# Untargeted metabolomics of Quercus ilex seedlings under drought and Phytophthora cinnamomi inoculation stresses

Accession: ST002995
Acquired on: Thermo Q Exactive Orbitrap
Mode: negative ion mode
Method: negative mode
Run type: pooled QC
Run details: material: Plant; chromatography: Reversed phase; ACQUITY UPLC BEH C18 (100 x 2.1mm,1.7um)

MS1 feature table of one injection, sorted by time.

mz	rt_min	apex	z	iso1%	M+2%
611.066	3.39	2.3e6	2	69	-
393.050	3.41	4.8e6	1	13	3
671.096	3.41	1.3e6	2	62	-
323.134	3.42	3.2e6	1	16	-
421.112	3.42	5.7e5	-	-	-
487.109	3.44	3.1e6	1	23	-
401.109	3.44	2.0e6	1	22	-
830.097	3.44	1.5e6	2	73	-
881.045	3.44	1.2e6	1	35	-
783.570	3.44	8.3e5	-	-	-
897.188	3.44	7.8e5	1	61	-
585.086	3.44	5.8e5	-	-	-
851.056	3.44	5.0e5	-	-	-
112.819	3.44	4.8e5	-	-	-
463.492	3.44	4.8e5	2	41	-
483.078	3.45	3.4e6	1	21	-
218.103	3.45	2.2e6	1	9	-
581.055	3.45	6.7e5	-	-	-
329.088	3.45	6.3e5	-	-	-
865.198	3.45	4.7e5	1	57	-
514.038	3.46	1.0e6	2	38	-
748.110	3.48	2.7e6	2	89	-
497.130	3.48	2.3e6	1	25	-
335.134	3.48	1.8e6	1	15	-
549.102	3.48	6.9e5	1	21	-
466.989	3.48	5.9e5	1	21	-
360.130	3.48	5.0e5	-	-	-
576.127	3.49	4.7e6	2	69	-
299.077	3.49	8.6e5	-	-	-
541.026	3.49	6.6e5	2	64	-
198.041	3.49	6.5e5	-	-	-
443.177	3.49	5.9e5	-	-	-
680.603	3.49	4.9e5	-	-	-
475.033	3.51	2.8e6	-	-	-
536.070	3.51	2.7e6	2	55	-
533.070	3.51	1.1e6	1	27	-
184.061	3.51	8.7e5	-	-	-
449.130	3.51	7.7e5	-	-	-
928.108	3.51	7.1e5	2	92	-
503.081	3.51	5.6e5	-	-	-
952.078	3.51	4.7e5	-	-	-
327.051	3.52	4.5e6	1	17	-
561.065	3.52	3.2e6	1	25	-
610.059	3.52	2.1e6	2	61	-
279.108	3.52	1.5e6	-	-	-
849.129	3.52	1.5e6	1	26	-
531.075	3.52	8.0e5	-	-	-
978.141	3.52	7.7e5	2	103	-
732.096	3.52	7.4e5	2	80	-
395.134	3.52	4.8e5	-	-	-
451.124	3.53	2.8e6	1	24	6
316.033	3.53	2.1e6	2	22	-
834.110	3.53	1.9e6	2	75	-
509.093	3.53	1.8e6	1	26	-
163.025	3.53	5.5e5	-	-	-
601.054	3.55	4.4e6	2	65	-
651.521	3.55	1.6e6	2	73	-
662.042	3.55	1.3e6	2	62	-
659.059	3.55	1.1e6	2	71	-
609.052	3.55	5.6e5	2	75	-
674.524	3.55	5.4e5	2	58	-
602.513	3.55	4.8e5	-	-	-
405.082	3.56	1.4e6	1	20	-
619.063	3.56	5.0e5	2	49	-
881.193	3.58	4.0e6	1	48	16
467.119	3.58	2.4e6	1	24	-
617.068	3.58	1.9e6	2	67	-
411.129	3.58	8.5e5	-	-	-
1039.214	3.58	5.6e5	1	69	-
584.124	3.59	2.8e6	2	60	-
204.030	3.59	2.7e6	1	9	-
78.959	3.59	2.5e6	-	-	-
754.091	3.59	2.0e6	2	66	-
211.061	3.59	1.0e6	-	-	-
663.136	3.59	9.2e5	2	64	-
345.119	3.59	7.1e5	-	-	-
433.098	3.59	6.1e5	-	-	-
123.045	3.59	5.6e5	-	-	-
736.154	3.59	5.3e5	1	47	-
506.114	3.59	5.2e5	-	-	-
223.025	3.59	5.0e5	-	-	-
353.088	3.61	2.6e6	1	20	-
475.535	3.61	1.3e6	2	30	-
951.074	3.61	1.2e6	-	-	-
606.161	3.61	1.0e6	1	33	-
618.056	3.61	9.0e5	2	45	-
519.103	3.61	6.2e5	2	60	-
746.094	3.62	4.8e6	2	85	-
576.629	3.62	2.2e6	1	16	-
366.083	3.62	1.8e6	1	18	-
419.098	3.62	1.3e6	1	23	-
355.067	3.62	1.3e6	1	14	-
728.156	3.62	1.0e6	1	47	-
443.177	3.62	4.8e5	-	-	-
279.108	3.63	3.1e6	1	11	-
315.108	3.63	8.0e5	-	-	-
671.097	3.63	6.7e5	2	57	-
313.056	3.63	5.5e5	-	-	-
381.046	3.63	4.9e5	-	-	-
664.070	3.65	3.6e6	2	63	-
599.116	3.65	2.0e6	1	35	-
465.104	3.65	1.1e6	1	26	-
785.084	3.65	9.1e5	1	41	-
359.098	3.65	7.0e5	-	-	-
723.156	3.65	6.4e5	1	49	-
313.093	3.65	5.1e5	-	-	-
897.188	3.65	4.9e5	1	44	-
145.050	3.66	1.2e6	-	-	-
708.078	3.66	8.5e5	2	55	-
577.174	3.66	7.7e5	-	-	-
676.053	3.66	5.6e5	1	49	-
425.087	3.66	5.1e5	-	-	-
514.038	3.67	4.1e6	2	51	-
747.097	3.67	1.8e6	-	-	-
745.140	3.67	1.7e6	1	29	-
203.056	3.67	1.4e6	-	-	-
183.030	3.67	1.1e6	-	-	-
591.114	3.67	1.0e6	-	-	-
531.054	3.67	1.0e6	-	-	-
686.064	3.67	8.5e5	2	72	-
747.598	3.67	7.9e5	-	-	-
803.110	3.67	5.8e5	2	63	-
441.082	3.67	5.0e5	-	-	-
1035.164	3.67	4.9e5	2	82	-
433.077	3.69	2.9e6	1	20	-
463.088	3.69	2.7e6	1	21	-
479.083	3.69	2.2e6	1	20	16
327.051	3.69	1.9e6	1	15	-
509.093	3.69	1.9e6	1	24	-
437.108	3.69	1.3e6	1	20	-
652.133	3.69	1.3e6	2	84	-
561.065	3.69	1.3e6	1	25	-
620.072	3.69	1.0e6	2	66	-
728.658	3.69	9.5e5	-	-	-
315.072	3.69	9.4e5	-	-	-
611.067	3.69	8.7e5	-	-	-
483.078	3.69	7.4e5	1	26	-
345.061	3.69	6.3e5	-	-	-
890.627	3.69	5.9e5	-	-	-
116.928	3.70	5.0e6	-	-	-
323.134	3.70	1.0e6	-	-	-
281.030	3.70	9.8e5	-	-	-
617.049	3.70	7.1e5	2	65	-
497.130	3.70	6.3e5	-	-	-
429.103	3.72	2.4e6	1	25	-
419.119	3.72	1.3e6	1	13	-
383.098	3.72	1.3e6	1	18	-
343.103	3.72	1.0e6	-	-	-
173.009	3.72	7.9e5	-	-	-
453.103	3.72	5.0e5	-	-	-
169.014	3.73	3.5e6	1	7	-
613.112	3.73	3.1e6	1	32	33
645.122	3.73	2.9e6	1	34	9
203.082	3.73	2.7e6	1	8	-
695.070	3.73	1.2e6	1	43	-
731.161	3.73	8.7e5	-	-	-
753.130	3.73	6.8e5	1	43	-
405.082	3.73	6.0e5	-	-	-
621.125	3.73	5.9e5	1	45	-
247.118	3.73	5.7e5	-	-	-
576.126	3.74	4.4e6	2	59	-
691.128	3.74	3.8e6	1	32	8
575.119	3.74	3.0e6	-	-	-
181.050	3.74	2.5e6	1	8	-
707.161	3.74	1.2e6	1	38	17
892.140	3.74	9.5e5	2	90	-
144.286	3.74	6.0e5	-	-	-
573.104	3.74	4.8e5	1	46	-
528.035	3.76	7.7e5	2	68	-
255.051	3.76	7.6e5	-	-	-
663.136	3.76	6.7e5	2	78	-
451.124	3.77	2.5e6	1	23	-
933.064	3.77	2.5e6	2	113	-
664.572	3.77	2.0e6	-	-	-
417.104	3.77	7.9e5	-	-	-
355.067	3.77	7.1e5	-	-	-
725.208	3.77	6.4e5	1	35	-
627.135	3.77	5.8e5	-	-	-
751.151	3.79	3.3e6	1	38	14
587.057	3.79	1.8e6	2	59	-
963.175	3.79	1.6e6	1	45	-
739.188	3.79	1.3e6	1	42	14
299.077	3.79	7.1e5	-	-	-
512.059	3.79	6.9e5	-	-	-
96.136	3.79	6.7e5	-	-	-
96.134	3.79	6.3e5	-	-	-
677.150	3.79	5.6e5	1	33	-
887.180	3.79	5.2e5	1	67	-
624.075	3.80	2.4e6	2	60	-
614.058	3.80	1.2e6	2	55	-
319.085	3.80	1.2e6	-	-	-
652.056	3.80	1.1e6	2	78	-
158.082	3.80	9.2e5	-	-	-
475.034	3.80	8.4e5	2	37	-
672.104	3.80	5.9e5	2	53	-
383.038	3.81	4.3e6	1	13	-
353.049	3.81	1.8e6	1	12	-
359.098	3.81	1.0e6	-	-	-
571.130	3.81	9.6e5	-	-	-
108.022	3.81	7.1e5	-	-	-
399.054	3.81	6.2e5	-	-	-
384.986	3.81	5.4e5	-	-	-
183.066	3.83	1.7e6	-	-	-
371.098	3.83	1.5e6	-	-	-
407.098	3.83	8.8e5	-	-	-
769.147	3.83	6.9e5	2	67	-
217.108	3.83	5.7e5	-	-	-
721.140	3.84	1.7e6	1	46	-
747.601	3.84	9.1e5	-	-	-
183.030	3.86	9.8e5	-	-	-
467.036	3.86	7.1e5	2	37	-
516.098	3.86	5.6e5	-	-	-
633.073	3.87	5.2e6	1	28	7
725.172	3.87	4.5e6	1	39	-
401.109	3.87	1.9e6	-	-	-
316.033	3.87	1.8e6	2	28	-
864.190	3.87	9.9e5	2	96	-
383.119	3.87	7.1e5	-	-	-
611.067	3.87	6.9e5	2	67	-
249.134	3.87	6.8e5	-	-	-
890.125	3.87	6.2e5	2	86	-
389.088	3.88	1.2e6	1	24	-
707.161	3.88	7.9e5	-	-	-
313.056	3.88	7.9e5	-	-	-
259.059	3.88	4.8e5	-	-	-
651.051	3.90	4.0e6	2	64	-
309.119	3.90	3.7e6	1	13	-
613.053	3.90	3.5e6	2	60	-
723.156	3.90	2.2e6	1	38	-
393.049	3.90	2.0e6	1	11	-
601.055	3.90	1.8e6	2	67	-
241.072	3.90	1.6e6	-	-	-
481.135	3.90	9.6e5	1	21	-
963.175	3.90	7.5e5	1	47	-
662.041	3.90	6.9e5	2	62	-
357.082	3.90	6.5e5	-	-	-
1035.164	3.90	4.9e5	2	99	-
651.521	3.90	4.7e5	2	78	-
222.077	3.91	9.3e5	-	-	-
361.114	3.91	6.8e5	-	-	-
849.203	3.91	6.7e5	1	49	-
399.150	3.91	6.1e5	-	-	-
395.192	3.93	3.5e6	1	18	-
210.041	3.93	2.0e6	-	-	-
451.218	3.93	1.2e6	1	22	-
625.115	3.93	1.1e6	2	46	-
389.109	3.93	9.0e5	-	-	-
305.066	3.93	8.5e5	-	-	-
577.631	3.93	7.9e5	-	-	-
189.077	3.93	7.7e5	-	-	-
457.193	3.93	6.2e5	-	-	-
343.103	3.93	5.8e5	-	-	-
393.176	3.93	5.5e5	-	-	-
746.094	3.94	4.4e6	2	76	-
164.957	3.94	3.0e6	-	-	-
419.098	3.94	2.8e6	1	22	-
508.101	3.94	2.1e6	2	54	-
407.065	3.94	1.6e6	-	-	-
194.946	3.94	1.4e6	-	-	-
1017.210	3.94	1.1e6	1	55	21
483.078	3.94	9.4e5	-	-	-
830.096	3.94	7.2e5	-	-	-
403.124	3.94	7.1e5	-	-	-
517.177	3.94	7.0e5	-	-	-
176.936	3.94	6.1e5	-	-	-
609.052	3.94	5.5e5	2	50	-
425.145	3.94	5.4e5	-	-	-
241.892	3.94	5.3e5	-	-	-
216.928	3.94	5.2e5	-	-	-
346.114	3.95	1.5e6	-	-	-
612.577	3.95	9.7e5	-	-	-
277.071	3.95	7.0e5	-	-	-
672.103	3.95	4.8e5	2	77	-
100.933	3.97	3.6e6	-	-	-
355.067	3.97	1.9e6	1	18	-
433.993	3.97	8.7e5	-	-	-
96.967	3.97	8.2e5	-	-	-
213.040	3.97	7.3e5	-	-	-
295.045	3.97	7.1e5	-	-	-
689.068	3.97	7.0e5	-	-	-
609.125	3.97	5.6e5	1	52	-
359.098	3.97	5.2e5	-	-	-
121.029	3.97	4.8e5	-	-	-
112.987	3.98	3.5e6	-	-	-
115.921	3.98	1.6e6	-	-	-
144.923	3.98	1.2e6	-	-	-
401.054	3.98	1.2e6	-	-	-
689.150	3.98	1.1e6	1	42	-
96.968	3.98	9.7e5	-	-	-
647.138	3.98	9.1e5	1	48	-
635.089	3.98	8.8e5	-	-	-
311.053	3.98	8.5e5	-	-	-
727.194	3.98	8.4e5	-	-	-
289.036	3.98	6.7e5	-	-	-
359.064	3.98	6.5e5	-	-	-
101.934	3.98	6.2e5	-	-	-
757.112	3.98	4.8e5	-	-	-
125.024	3.99	3.4e6	-	-	-
91.461	3.99	3.2e6	-	-	-
110.976	3.99	2.6e6	-	-	-
123.045	3.99	2.1e6	-	-	-
677.126	3.99	1.6e6	1	37	-
133.014	3.99	1.4e6	-	-	-
203.071	3.99	1.1e6	-	-	-
421.023	3.99	9.3e5	-	-	-
632.061	3.99	8.6e5	-	-	-
587.137	3.99	8.2e5	-	-	-
634.074	3.99	5.8e5	-	-	-
161.061	3.99	5.1e5	-	-	-
99.926	3.99	4.9e5	-	-	-
693.143	3.99	4.9e5	-	-	-
407.007	4.01	4.7e6	1	22	-
72.269	4.01	4.1e6	-	-	-
109.029	4.01	3.6e6	-	-	-
385.033	4.01	3.3e6	1	17	-
465.104	4.01	3.3e6	1	24	-
165.019	4.01	2.0e6	-	-	-
401.050	4.01	1.8e6	1	21	-
130.944	4.01	1.4e6	-	-	-
290.088	4.01	1.3e6	-	-	-
144.790	4.01	1.3e6	-	-	-
121.029	4.01	1.3e6	-	-	-
481.134	4.01	1.1e6	-	-	-
221.081	4.01	1.1e6	-	-	-
179.035	4.01	9.4e5	-	-	-
205.050	4.01	9.1e5	-	-	-
615.127	4.01	8.2e5	-	-	-
159.045	4.01	7.4e5	-	-	-
150.032	4.01	7.1e5	-	-	-
164.011	4.01	6.2e5	-	-	-
175.061	4.01	6.1e5	-	-	-
291.473	4.01	5.8e5	-	-	-
83.014	4.01	5.4e5	-	-	-
72.520	4.01	5.4e5	-	-	-
753.167	4.01	5.3e5	-	-	-
118.927	4.01	5.0e5	-	-	-
463.088	4.02	3.4e6	-	-	-
323.033	4.02	2.7e6	-	-	-
891.132	4.02	2.4e6	2	87	-
191.020	4.02	2.2e6	-	-	-
117.929	4.02	2.1e6	-	-	-
409.030	4.02	1.7e6	1	19	-
132.923	4.02	1.6e6	-	-	-
149.024	4.02	1.5e6	-	-	-
114.934	4.02	1.2e6	-	-	-
388.996	4.02	1.2e6	-	-	-
301.103	4.02	1.2e6	-	-	-
288.392	4.02	9.9e5	-	-	-
419.029	4.02	9.6e5	-	-	-
849.202	4.02	8.7e5	-	-	-
289.758	4.02	8.6e5	-	-	-
645.124	4.02	8.0e5	-	-	-
286.759	4.02	7.1e5	-	-	-
197.045	4.02	7.0e5	-	-	-
291.411	4.02	7.0e5	-	-	-
187.040	4.02	6.9e5	-	-	-
783.069	4.02	6.8e5	2	69	-
91.461	4.02	5.5e5	-	-	-
497.130	4.02	5.1e5	-	-	-
201.055	4.02	4.7e5	-	-	-
163.040	4.03	3.6e6	-	-	-
451.124	4.03	1.7e6	-	-	-
455.036	4.03	1.3e6	-	-	-
333.061	4.03	1.3e6	-	-	-
119.050	4.03	1.3e6	-	-	-
203.056	4.03	7.9e5	-	-	-
625.156	4.03	6.8e5	-	-	-
425.046	4.03	4.8e5	-	-	-
283.046	4.03	4.8e5	-	-	-
435.069	4.05	4.6e6	1	18	-
345.119	4.05	4.5e6	-	-	-
405.080	4.05	2.8e6	1	16	-
756.106	4.05	1.2e6	2	55	-
487.166	4.05	1.1e6	-	-	-
457.052	4.05	5.5e5	-	-	-
729.161	4.05	5.4e5	2	49	-
497.167	4.05	4.9e5	-	-	-
425.145	4.06	3.6e6	1	22	-
78.959	4.06	2.6e6	-	-	-
204.030	4.06	2.2e6	1	11	-
433.135	4.06	8.3e5	-	-	-
451.160	4.06	6.8e5	-	-	-
176.936	4.06	6.4e5	-	-	-
612.075	4.07	4.8e6	2	65	-
748.109	4.07	3.2e6	2	75	-
219.124	4.07	1.6e6	-	-	-
495.078	4.07	1.4e6	-	-	-
183.030	4.07	1.2e6	-	-	-
319.085	4.07	1.0e6	-	-	-
407.192	4.07	7.2e5	-	-	-
529.177	4.07	5.4e5	-	-	-
633.073	4.09	2.5e6	1	30	8
584.124	4.09	2.2e6	2	55	-
455.156	4.09	1.2e6	1	23	17
659.117	4.09	8.2e5	-	-	-
583.117	4.09	6.5e5	2	59	-
307.103	4.09	6.1e5	-	-	-
890.627	4.09	5.5e5	-	-	-
377.181	4.09	5.3e5	-	-	-
623.066	4.09	4.8e5	-	-	-
